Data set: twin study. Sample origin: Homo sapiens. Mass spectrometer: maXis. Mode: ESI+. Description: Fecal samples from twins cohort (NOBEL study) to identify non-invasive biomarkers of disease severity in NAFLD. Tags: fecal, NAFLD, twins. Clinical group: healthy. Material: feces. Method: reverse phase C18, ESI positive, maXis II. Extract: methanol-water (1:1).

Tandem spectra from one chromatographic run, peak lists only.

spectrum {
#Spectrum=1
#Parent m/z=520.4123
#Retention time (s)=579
Peak m/z;I(rel)
93.0690;8.75
107.0515;13.20
120.0390;13.70
121.0197;6.27
135.0661;6.11
149.1425;6.11
159.0844;6.27
252.2672;8.75
264.2681;100.00
265.2690;21.78
282.2794;13.04
386.3786;16.50
503.3888;6.43
520.4157;97.85
}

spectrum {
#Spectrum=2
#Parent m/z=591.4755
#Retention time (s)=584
Peak m/z;I(rel)
91.0538;7.07
117.0677;6.06
163.1527;6.26
191.1757;5.45
262.2595;5.05
282.2693;5.86
303.2206;5.45
325.2885;4.85
524.4223;5.25
575.4849;5.86
588.5257;20.00
589.4868;9.30
589.5347;11.32
591.4735;100.00
}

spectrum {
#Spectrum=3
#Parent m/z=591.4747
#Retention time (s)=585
Peak m/z;I(rel)
91.0528;2.28
123.1143;2.94
264.2715;5.40
282.2748;3.36
323.2367;2.46
571.5162;2.94
572.5376;5.53
573.5444;2.88
587.5479;9.79
588.5505;23.61
589.3961;3.30
589.4402;3.72
589.5267;10.87
591.4744;100.00
}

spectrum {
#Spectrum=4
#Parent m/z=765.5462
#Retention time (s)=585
Peak m/z;I(rel)
109.0956;3.34
111.1164;3.34
127.0381;2.37
135.0750;2.91
164.9854;3.45
186.1524;2.48
289.1827;3.78
393.2998;5.39
577.4328;2.48
680.5186;3.23
762.8298;2.70
763.5687;5.72
763.6292;6.15
765.5464;100.00
}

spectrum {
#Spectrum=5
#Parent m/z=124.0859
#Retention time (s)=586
Peak m/z;I(rel)
83.0604;8.19
124.0869;100.00
}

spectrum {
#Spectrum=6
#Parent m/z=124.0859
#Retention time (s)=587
Peak m/z;I(rel)
83.0600;13.56
124.0862;100.00
}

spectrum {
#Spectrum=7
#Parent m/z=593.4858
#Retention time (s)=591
Peak m/z;I(rel)
81.0697;8.58
130.0791;9.17
139.1473;8.87
157.0198;7.69
158.1061;7.99
281.2906;7.99
292.2961;9.47
292.3593;9.77
311.3143;8.58
590.2992;7.99
590.5251;15.98
591.4617;11.54
591.5368;11.83
593.4904;100.00
}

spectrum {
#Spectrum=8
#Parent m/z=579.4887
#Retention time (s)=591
Peak m/z;I(rel)
125.0758;7.58
145.1050;6.71
436.3939;27.42
437.3944;9.77
438.4083;6.41
442.4006;16.47
454.4017;19.97
455.4087;16.04
456.4266;21.00
457.4330;7.43
561.4758;9.62
577.5148;6.99
577.5628;6.12
579.4869;100.00
}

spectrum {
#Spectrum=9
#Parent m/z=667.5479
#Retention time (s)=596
Peak m/z;I(rel)
105.0736;4.85
137.1280;4.85
237.1677;4.16
263.2398;4.16
279.2004;5.20
353.2726;7.28
354.2632;4.51
382.3768;4.51
449.2214;5.55
581.0165;7.10
664.6026;11.79
665.5713;12.65
665.6346;4.51
667.5490;100.00
}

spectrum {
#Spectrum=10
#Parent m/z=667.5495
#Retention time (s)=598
Peak m/z;I(rel)
115.0449;6.95
173.1288;3.86
237.1030;4.63
292.1907;4.01
301.1817;3.86
339.2547;3.86
364.2632;4.01
382.3495;3.70
383.3343;6.02
414.4002;4.01
663.5964;6.33
665.5314;5.25
665.5825;9.26
667.5474;100.00
}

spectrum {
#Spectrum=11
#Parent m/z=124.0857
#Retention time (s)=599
Peak m/z;I(rel)
83.0576;4.22
84.0412;1.43
124.0863;100.00
}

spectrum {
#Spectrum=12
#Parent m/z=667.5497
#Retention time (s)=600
Peak m/z;I(rel)
98.1007;6.95
108.0899;6.11
165.1135;4.84
235.9562;5.69
248.1735;5.26
256.1823;4.84
314.2704;5.26
383.3476;14.32
384.3557;10.95
496.2648;5.69
607.4559;4.84
664.5970;6.52
665.6444;8.21
667.5483;100.00
}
